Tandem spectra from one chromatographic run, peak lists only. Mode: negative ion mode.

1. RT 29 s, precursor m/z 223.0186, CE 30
208.0374 55
141.0151 999

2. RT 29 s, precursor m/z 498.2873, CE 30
498.2873 999
204.1974 8
85.0908 7

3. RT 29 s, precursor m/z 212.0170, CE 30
156.0103 235
148.1114 999
146.0958 435
140.9996 313
136.0422 182
93.0330 48
92.0488 296

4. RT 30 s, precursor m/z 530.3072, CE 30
448.3044 999
74.0232 171

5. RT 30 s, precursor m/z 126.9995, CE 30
114.7859 999
76.6133 975

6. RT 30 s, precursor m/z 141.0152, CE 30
124.9739 885
107.0700 907
103.9666 843
95.0184 999
90.0096 927
86.9182 764
83.0268 929
82.0448 885
70.0912 823
70.0807 825

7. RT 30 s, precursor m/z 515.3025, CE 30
515.3022 999
198.1931 9
128.8333 6
96.9583 21

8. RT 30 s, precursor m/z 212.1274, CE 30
212.1236 78
156.0106 213
148.1114 999
146.0958 511
140.9997 346
136.0419 251
92.0489 281

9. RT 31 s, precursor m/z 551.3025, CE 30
551.3022 999
461.2830 6
201.1080 8
141.0147 8
137.8329 8
137.8224 12
96.9588 5

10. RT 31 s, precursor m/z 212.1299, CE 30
212.1317 83
156.0108 239
148.1115 999
146.0959 508
140.9998 385
136.0421 222
134.0263 56
92.0489 324

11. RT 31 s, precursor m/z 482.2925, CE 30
482.5093 6
482.4203 7
482.2922 999
482.1613 6
482.1243 11

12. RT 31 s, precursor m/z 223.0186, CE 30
196.6503 118
141.0152 999

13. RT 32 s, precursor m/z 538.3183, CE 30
538.3185 999
282.7722 6
203.8504 6
161.1391 5
108.9473 6
105.0825 6

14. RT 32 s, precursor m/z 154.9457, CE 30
154.9457 999
152.8291 19
134.9731 23
111.0186 20
72.9912 39

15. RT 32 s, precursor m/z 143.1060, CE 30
143.1061 999
120.9597 69
118.9814 72
111.0015 78
104.8549 71
95.9087 99

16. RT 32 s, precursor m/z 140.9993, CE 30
110.1869 703
107.9484 999
82.5294 910

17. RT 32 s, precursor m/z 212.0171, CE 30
212.0150 69
156.0108 189
148.1114 999
146.0958 497
140.9997 342
136.0418 273
92.0489 334

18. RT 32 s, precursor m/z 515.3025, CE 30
515.3022 999
450.5156 13
393.7519 13
352.7605 13
351.7458 21
257.7697 14
199.2003 13
96.9589 15

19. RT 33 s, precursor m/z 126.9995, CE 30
109.5813 999
87.2767 970

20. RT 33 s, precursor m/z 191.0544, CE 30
191.0544 999
173.0447 12
111.0437 10
93.0330 16
87.0069 12
85.0279 75

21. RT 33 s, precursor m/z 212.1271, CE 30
156.0105 212
148.1114 999
146.0958 490
140.9998 335
136.0419 231
134.0261 70
92.0488 351

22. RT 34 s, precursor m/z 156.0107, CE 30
156.0107 999
92.0488 457
79.9794 48

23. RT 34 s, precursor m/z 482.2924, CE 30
482.2921 999
304.2195 38
196.6567 184
114.6013 19
90.4024 22

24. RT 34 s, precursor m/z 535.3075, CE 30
535.3072 999
133.8358 5
133.8227 11
96.9584 9

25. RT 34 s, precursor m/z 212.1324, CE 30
156.0107 204
148.1115 999
146.0958 453
140.9997 315
136.0420 223
134.0262 50
92.0488 301

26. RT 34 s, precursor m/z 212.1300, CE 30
156.0108 226
148.1114 999
146.0958 453
140.9998 317
136.0420 220
134.0262 56
92.0488 340

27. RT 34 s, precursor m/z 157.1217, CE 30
157.1216 999
113.9244 62
98.9371 12
96.9744 13
93.0522 11

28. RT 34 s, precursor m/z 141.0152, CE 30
129.1154 929
129.0114 902
122.8706 873
112.9668 866
98.9113 912
98.0649 909
90.0550 856
85.0913 999
85.0123 859
77.0842 840

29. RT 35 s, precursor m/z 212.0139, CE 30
212.0109 75
156.0108 221
148.1114 999
146.0957 483
140.9997 330
136.0421 221
134.0262 56
92.0488 356

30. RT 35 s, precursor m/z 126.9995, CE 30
118.6128 999
85.3310 972

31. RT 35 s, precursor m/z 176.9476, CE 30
176.9476 190
158.9370 73
156.9413 999

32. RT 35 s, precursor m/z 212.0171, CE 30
156.0107 201
148.1114 999
146.0958 497
140.9998 369
136.0420 268
92.0488 334

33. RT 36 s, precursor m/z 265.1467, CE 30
265.1466 999
96.9584 358

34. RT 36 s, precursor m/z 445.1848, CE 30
265.1482 999
202.9479 723
139.9495 654
133.0831 754

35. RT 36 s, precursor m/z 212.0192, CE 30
156.0108 197
148.1114 999
146.0958 480
140.9998 319
136.0421 213
134.0266 56
92.0489 318

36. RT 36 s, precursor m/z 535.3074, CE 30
535.3080 999
304.2255 18
279.9404 14
274.9973 14
198.7913 69
184.9963 16
95.0746 13

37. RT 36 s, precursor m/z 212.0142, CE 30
156.0106 202
148.1114 999
146.0958 471
140.9998 338
136.0420 241
134.0263 60
92.0488 328

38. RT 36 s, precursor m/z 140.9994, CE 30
117.9601 871
102.6634 905
82.1967 999

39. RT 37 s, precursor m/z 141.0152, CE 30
141.0186 999
92.0446 687

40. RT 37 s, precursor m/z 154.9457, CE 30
154.9457 999
111.0183 8
108.1455 5
72.9915 9

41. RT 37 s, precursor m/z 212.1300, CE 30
196.8510 79
156.0108 239
148.1114 999
146.0959 475
140.9998 324
136.0418 204
134.0264 46
92.0488 297

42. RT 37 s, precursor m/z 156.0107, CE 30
156.0107 999
92.0488 434
78.9714 19

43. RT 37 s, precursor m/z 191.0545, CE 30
191.0544 999
173.0448 10
163.0024 11
152.9520 9
127.0381 21
93.0328 17
87.0070 13
85.0279 68

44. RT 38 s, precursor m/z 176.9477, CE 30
176.9474 179
158.9368 85
156.9414 999

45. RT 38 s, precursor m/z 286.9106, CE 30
232.9233 999
214.9125 93
198.7807 48

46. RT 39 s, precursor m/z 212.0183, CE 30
212.0147 64
156.0107 198
148.1114 999
146.0957 480
140.9996 337
136.0419 238
134.0261 54
92.0489 301

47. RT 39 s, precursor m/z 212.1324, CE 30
156.0107 211
148.1115 999
146.0957 478
140.9998 326
136.0420 233
134.0265 45
92.0488 324

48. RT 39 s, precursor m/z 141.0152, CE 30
124.1898 999
80.8727 974
79.3523 762

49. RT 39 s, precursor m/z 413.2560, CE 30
330.8911 279
288.8801 999
247.2238 264
165.7946 251
155.8545 265
92.0773 231

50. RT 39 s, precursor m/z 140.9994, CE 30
109.8311 999

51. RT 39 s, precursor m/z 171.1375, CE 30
171.1373 999
127.1112 8
127.0744 10
89.0226 9
78.9886 6

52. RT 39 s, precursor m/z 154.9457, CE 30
155.1063 6
154.9457 999
154.9146 5

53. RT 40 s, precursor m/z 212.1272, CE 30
156.0108 194
148.1115 999
146.0957 450
140.9998 325
136.0419 207
134.0263 50
92.0489 279

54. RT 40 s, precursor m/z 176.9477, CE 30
176.9473 186
158.9370 96
156.9413 999
94.9790 54

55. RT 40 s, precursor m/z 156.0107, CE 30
156.0107 999
92.0488 442
79.9795 26

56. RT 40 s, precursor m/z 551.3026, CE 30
551.3019 999
201.9021 9

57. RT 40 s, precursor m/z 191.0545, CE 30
191.0546 999
144.1278 11
116.9390 10
100.9716 13
93.0326 13
85.0277 74

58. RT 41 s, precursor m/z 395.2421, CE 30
395.2419 999
313.1759 77
311.1679 24
277.1794 357
204.0101 18
177.0756 118
149.8792 17
136.1497 17
135.0643 198
100.1204 16

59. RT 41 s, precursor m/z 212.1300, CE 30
198.1932 47
156.0107 237
148.1114 999
146.0959 479
140.9997 359
136.0419 239
92.0488 333

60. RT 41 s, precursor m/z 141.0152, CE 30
141.0179 908
133.8327 822
107.9476 999
105.0059 830
104.0637 823
94.0588 826
90.0802 971
86.0306 779
81.0708 901
70.9073 965

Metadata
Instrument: Thermo Q Exactive Plus Orbitrap
Sample: run type: pooled QC; method: CSH, negative mode; material: Jejunum
Dataset: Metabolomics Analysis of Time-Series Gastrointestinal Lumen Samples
